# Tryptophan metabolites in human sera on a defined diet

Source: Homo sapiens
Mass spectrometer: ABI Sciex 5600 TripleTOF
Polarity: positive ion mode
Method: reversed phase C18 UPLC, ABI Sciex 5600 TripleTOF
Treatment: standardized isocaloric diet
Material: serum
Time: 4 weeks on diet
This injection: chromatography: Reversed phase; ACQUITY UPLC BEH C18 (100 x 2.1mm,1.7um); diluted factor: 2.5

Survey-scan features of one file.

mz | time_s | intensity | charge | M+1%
182.978 | 320 | 7.2e1 | - | -
162.012 | 320 | 6.3e1 | - | -
118.951 | 320 | 6.0e1 | - | -
196.932 | 320 | 5.7e1 | - | -
223.084 | 320 | 5.2e1 | - | -
81.075 | 322 | 2.1e2 | - | -
114.100 | 324 | 8.3e2 | - | -
271.145 | 324 | 7.7e2 | - | -
151.089 | 324 | 7.5e2 | - | -
132.114 | 324 | 6.4e2 | - | -
182.096 | 324 | 6.1e2 | - | -
95.093 | 324 | 5.9e2 | - | -
105.078 | 324 | 3.1e2 | - | -
145.062 | 324 | 2.6e2 | - | -
160.111 | 324 | 2.2e2 | - | -
86.103 | 324 | 1.5e2 | - | -
161.112 | 324 | 9.0e1 | - | -
148.110 | 327 | 4.5e1 | - | -
126.982 | 329 | 2.2e2 | - | -
163.128 | 329 | 9.1e1 | - | -
128.118 | 331 | 1.8e2 | - | -
105.964 | 331 | 5.9e1 | - | -
131.129 | 331 | 3.7e1 | - | -
246.168 | 334 | 6.5e2 | - | -
123.091 | 334 | 6.1e2 | - | -
231.146 | 334 | 4.0e2 | - | -
209.138 | 334 | 2.2e2 | - | -
355.145 | 334 | 1.8e2 | - | -
235.193 | 334 | 1.4e2 | - | -
93.077 | 334 | 1.4e2 | - | -
171.095 | 334 | 1.3e2 | - | -
179.124 | 334 | 1.2e2 | - | -
351.349 | 334 | 1.2e2 | - | -
138.067 | 334 | 1.1e2 | - | -
137.073 | 334 | 1.1e2 | - | -
155.017 | 334 | 1.1e2 | - | -
221.178 | 334 | 1.1e2 | - | -
221.137 | 334 | 9.8e1 | - | -
100.120 | 334 | 9.5e1 | - | -
111.125 | 334 | 5.7e1 | - | -
256.291 | 334 | 5.6e1 | - | -
115.062 | 334 | 5.3e1 | - | -
131.962 | 334 | 4.6e1 | - | -
91.061 | 336 | 2.1e2 | - | -
184.117 | 336 | 8.6e1 | - | -
56.015 | 336 | 4.6e1 | - | -
82.019 | 338 | 6.0e1 | - | -
198.170 | 338 | 5.9e1 | - | -
218.953 | 338 | 5.6e1 | - | -
153.069 | 341 | 1.0e2 | - | -
121.076 | 341 | 6.0e1 | - | -
157.981 | 343 | 2.5e2 | - | -
142.979 | 343 | 2.1e2 | - | -
155.095 | 343 | 1.9e2 | - | -
150.140 | 343 | 1.5e2 | - | -
109.073 | 343 | 1.2e2 | - | -
257.167 | 343 | 9.2e1 | - | -
192.086 | 343 | 7.2e1 | - | -
305.191 | 343 | 6.0e1 | - | -
133.040 | 343 | 5.3e1 | - | -
114.064 | 343 | 3.7e1 | - | -
126.975 | 345 | 3.0e2 | - | -
223.930 | 345 | 5.1e1 | - | -
221.210 | 345 | 4.9e1 | - | -
84.951 | 345 | 4.6e1 | - | -
119.967 | 345 | 3.2e1 | - | -
141.971 | 347 | 4.0e2 | - | -
139.125 | 347 | 3.4e2 | - | -
259.179 | 347 | 3.2e2 | - | -
145.063 | 347 | 2.8e2 | - | -
132.078 | 347 | 1.5e2 | - | -
125.975 | 347 | 1.5e2 | - | -
101.949 | 347 | 1.5e2 | - | -
156.979 | 347 | 1.5e2 | - | -
151.935 | 347 | 1.4e2 | - | -
162.013 | 347 | 1.1e2 | - | -
241.910 | 347 | 9.3e1 | - | -
102.961 | 347 | 9.1e1 | - | -
175.130 | 347 | 7.9e1 | - | -
168.082 | 347 | 7.8e1 | - | -
158.093 | 347 | 7.5e1 | - | -
255.259 | 347 | 7.2e1 | - | -
100.940 | 347 | 6.0e1 | - | -
181.948 | 347 | 5.9e1 | - | -
227.226 | 347 | 4.5e1 | - | -
71.934 | 350 | 2.3e2 | - | -
160.976 | 350 | 5.0e1 | - | -
333.226 | 352 | 7.7e2 | - | -
241.130 | 352 | 7.1e2 | - | -
149.037 | 352 | 5.3e2 | - | -
151.090 | 352 | 4.3e2 | - | -
353.359 | 352 | 3.7e2 | - | -
193.102 | 352 | 2.8e2 | - | -
95.093 | 352 | 2.6e2 | - | -
234.006 | 352 | 2.4e2 | - | -
90.953 | 352 | 1.9e2 | - | -
141.081 | 352 | 1.6e2 | - | -
125.068 | 352 | 1.5e2 | - | -
171.115 | 352 | 1.5e2 | - | -
261.162 | 352 | 1.5e2 | - | -
195.122 | 352 | 1.3e2 | - | -
85.947 | 352 | 1.0e2 | - | -
297.114 | 352 | 1.0e2 | - | -
275.919 | 352 | 1.0e2 | - | -
112.084 | 352 | 9.6e1 | - | -
199.151 | 352 | 7.5e1 | - | -
121.038 | 352 | 6.6e1 | - | -
303.916 | 352 | 5.3e1 | - | -
115.950 | 354 | 5.8e1 | - | -
72.085 | 354 | 5.2e1 | - | -
207.122 | 357 | 1.7e2 | - | -
165.107 | 357 | 1.6e2 | - | -
238.167 | 357 | 1.4e2 | - | -
115.096 | 357 | 1.3e2 | - | -
279.191 | 357 | 1.1e2 | - | -
261.178 | 357 | 1.0e2 | - | -
393.343 | 357 | 9.1e1 | - | -
167.097 | 357 | 8.3e1 | - | -
166.102 | 359 | 7.7e2 | - | -
157.101 | 359 | 6.7e2 | - | -
83.091 | 359 | 2.5e2 | - | -
139.088 | 359 | 2.0e2 | - | -
85.035 | 359 | 4.0e1 | - | -
137.108 | 361 | 4.3e2 | - | -
236.193 | 361 | 4.0e2 | - | -
111.089 | 361 | 4.0e2 | - | -
241.278 | 361 | 1.8e2 | - | -
217.215 | 361 | 1.8e2 | - | -
163.092 | 361 | 1.6e2 | - | -
209.106 | 361 | 1.4e2 | - | -
206.108 | 361 | 1.4e2 | - | -
229.167 | 361 | 1.3e2 | - | -
215.115 | 361 | 1.2e2 | - | -
223.121 | 361 | 1.2e2 | - | -
193.939 | 361 | 1.2e2 | - | -
297.166 | 361 | 1.2e2 | - | -
177.074 | 361 | 1.1e2 | - | -
163.128 | 361 | 1.0e2 | - | -
182.982 | 361 | 9.9e1 | - | -
98.068 | 361 | 8.7e1 | - | -
221.177 | 361 | 8.7e1 | - | -
97.961 | 361 | 8.0e1 | - | -
280.131 | 361 | 7.4e1 | - | -
67.058 | 363 | 4.4e2 | - | -
255.150 | 363 | 1.7e2 | - | -
97.072 | 363 | 1.4e2 | - | -
243.148 | 363 | 1.4e2 | - | -
179.124 | 363 | 1.2e2 | - | -
152.120 | 363 | 9.2e1 | - | -
381.323 | 363 | 6.5e1 | - | -
212.902 | 363 | 4.4e1 | - | -
119.095 | 366 | 3.4e2 | - | -
169.102 | 368 | 2.4e2 | - | -
154.138 | 368 | 1.6e2 | - | -
136.124 | 368 | 1.0e2 | - | -
275.189 | 368 | 9.8e1 | - | -
107.094 | 368 | 9.1e1 | - | -
128.121 | 368 | 8.2e1 | - | -
261.157 | 368 | 8.1e1 | - | -
253.205 | 368 | 6.2e1 | - | -
183.120 | 370 | 3.7e2 | - | -
143.083 | 370 | 3.6e2 | - | -
171.013 | 370 | 1.9e2 | - | -
145.062 | 370 | 1.8e2 | - | -
153.142 | 370 | 1.8e2 | - | -
158.132 | 370 | 1.7e2 | - | -
225.281 | 370 | 1.4e2 | - | -
79.060 | 370 | 7.8e1 | - | -
178.141 | 370 | 4.9e1 | - | -
178.104 | 373 | 7.6e2 | - | -
125.107 | 373 | 2.4e2 | - | -
218.047 | 373 | 2.4e2 | - | -
186.130 | 373 | 9.9e1 | - | -
199.049 | 380 | 9.0e1 | - | -
163.955 | 380 | 5.9e1 | - | -
175.051 | 382 | 6.4e2 | - | -
310.210 | 382 | 5.8e2 | - | -
215.045 | 382 | 1.5e2 | - | -
371.143 | 382 | 1.4e2 | - | -
111.973 | 382 | 7.8e1 | - | -
392.333 | 382 | 7.5e1 | - | -
172.009 | 382 | 7.2e1 | - | -
68.998 | 382 | 6.7e1 | - | -
303.212 | 384 | 8.0e2 | - | -
188.088 | 384 | 7.6e2 | - | -
239.115 | 384 | 7.4e2 | - | -
130.076 | 384 | 6.5e2 | - | -
217.127 | 384 | 6.4e2 | - | -
267.151 | 384 | 3.7e2 | - | -
203.075 | 384 | 3.4e2 | - | -
377.257 | 384 | 3.0e2 | - | -
287.237 | 384 | 2.4e2 | - | -
146.075 | 384 | 2.2e2 | - | -
138.068 | 384 | 2.1e2 | - | -
193.140 | 384 | 2.0e2 | - | -
135.056 | 384 | 1.6e2 | - | -
265.135 | 384 | 1.5e2 | - | -
221.100 | 384 | 1.5e2 | - | -
355.149 | 384 | 1.3e2 | - | -
119.098 | 384 | 1.2e2 | - | -
